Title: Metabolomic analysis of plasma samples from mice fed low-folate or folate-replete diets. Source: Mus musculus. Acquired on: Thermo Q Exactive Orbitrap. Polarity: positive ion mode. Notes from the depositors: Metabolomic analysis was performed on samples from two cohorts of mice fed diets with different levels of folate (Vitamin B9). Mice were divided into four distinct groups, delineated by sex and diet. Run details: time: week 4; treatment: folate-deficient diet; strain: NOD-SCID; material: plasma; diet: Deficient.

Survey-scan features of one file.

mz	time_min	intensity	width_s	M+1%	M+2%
188.071	3.14	1.7e5	17	-	-
229.097	3.14	1.1e5	18	-	-
170.110	3.14	8.9e4	23	-	-
140.034	3.14	7.2e4	12	-	-
87.063	3.14	6.6e4	12	-	-
142.098	3.14	5.3e4	14	-	-
170.059	3.14	5.3e4	14	-	-
733.557	3.14	5.3e4	10	-	-
125.115	3.16	2.5e5	26	-	-
159.092	3.16	1.1e5	22	-	-
291.191	3.16	8.4e4	20	-	-
87.175	3.16	7.8e4	16	-	-
441.224	3.16	6.7e4	11	-	-
758.496	3.16	5.3e4	29	-	-
85.076	3.18	4.1e5	5	-	-
192.087	3.18	1.4e5	11	-	-
203.058	3.18	1.1e5	13	-	-
157.052	3.18	8.6e4	13	-	-
371.101	3.18	7.1e4	36	-	-
203.110	3.18	5.9e4	11	-	-
628.537	3.18	5.8e4	17	-	-
107.086	3.20	2.4e5	29	-	-
271.319	3.20	2.0e5	67	-	-
202.050	3.20	1.4e5	13	-	-
269.090	3.20	5.8e4	14	-	-
82.065	3.20	5.4e4	16	-	-
242.223	3.22	1.4e5	60	-	-
174.055	3.22	6.9e4	10	-	-
332.185	3.22	6.3e4	22	-	-
275.164	3.22	5.7e4	7	-	-
120.066	3.22	5.2e4	36	-	-
154.086	3.24	2.9e5	16	-	-
272.186	3.24	1.0e5	34	-	-
421.199	3.24	9.5e4	32	-	-
195.088	3.24	7.9e4	55	-	-
212.897	3.24	5.6e4	16	-	-
457.436	3.24	5.5e4	11	-	-
406.202	3.24	5.0e4	10	-	-
253.128	3.26	1.7e5	31	-	-
212.013	3.26	1.6e5	69	-	-
138.066	3.26	1.2e5	60	-	-
112.076	3.26	8.6e4	26	-	-
229.118	3.26	6.9e4	16	-	-
220.182	3.26	5.2e4	34	-	-
123.067	3.26	4.3e4	10	-	-
223.118	3.28	1.2e5	32	-	-
239.175	3.28	1.1e5	20	-	-
226.084	3.28	1.1e5	25	-	-
124.076	3.28	6.2e4	23	-	-
135.096	3.28	6.0e4	14	-	-
322.848	3.28	5.6e4	10	-	-
89.729	3.28	5.2e4	14	-	-
234.918	3.28	5.0e4	20	-	-
151.075	3.30	1.0e5	35	-	-
126.055	3.30	7.2e4	72	-	-
262.144	3.30	6.7e4	39	-	-
98.060	3.30	6.0e4	22	-	-
856.580	3.30	4.3e4	7	-	-
126.100	3.32	1.2e5	25	-	-
498.346	3.32	7.7e4	5	-	-
145.979	3.32	5.9e4	22	-	-
71.086	3.32	5.6e4	14	-	-
186.160	3.32	5.4e4	16	-	-
128.071	3.34	3.6e5	28	-	-
168.102	3.34	1.8e5	25	-	-
140.107	3.34	9.2e4	34	-	-
177.055	3.34	7.3e4	37	-	-
788.671	3.34	6.3e4	11	-	-
315.253	3.34	6.1e4	23	-	-
92.732	3.34	6.0e4	10	-	-
100.039	3.34	5.3e4	6	-	-
322.910	3.34	5.0e4	6	-	-
228.232	3.36	1.3e5	59	-	-
280.163	3.36	7.7e4	215	-	-
146.081	3.36	7.5e4	34	-	-
211.144	3.36	6.8e4	31	-	-
87.063	3.36	6.3e4	14	-	-
84.620	3.36	5.4e4	39	-	-
338.161	3.36	4.6e4	12	-	-
864.576	3.38	6.6e4	16	-	-
181.086	3.38	6.1e4	17	-	-
536.166	3.38	5.7e4	25	-	-
251.054	3.38	4.9e4	11	-	-
874.783	3.40	1.3e5	130	-	-
186.113	3.40	7.8e4	39	-	-
263.103	3.40	6.6e4	23	-	-
733.556	3.40	5.0e4	6	-	-
123.080	3.42	8.0e4	35	-	-
90.177	3.42	6.4e4	28	-	-
314.179	3.42	6.2e4	7	-	-
116.115	3.42	6.1e4	22	-	-
872.768	3.44	7.8e4	82	-	-
135.107	3.44	7.0e4	12	-	-
195.077	3.44	6.9e4	24	-	-
235.169	3.44	6.8e4	99	-	-
151.123	3.44	6.5e4	22	-	-
192.888	3.44	5.9e4	10	-	-
204.066	3.44	5.6e4	8	-	-
72.081	3.44	5.1e4	8	-	-
72.044	3.44	5.1e4	34	-	-
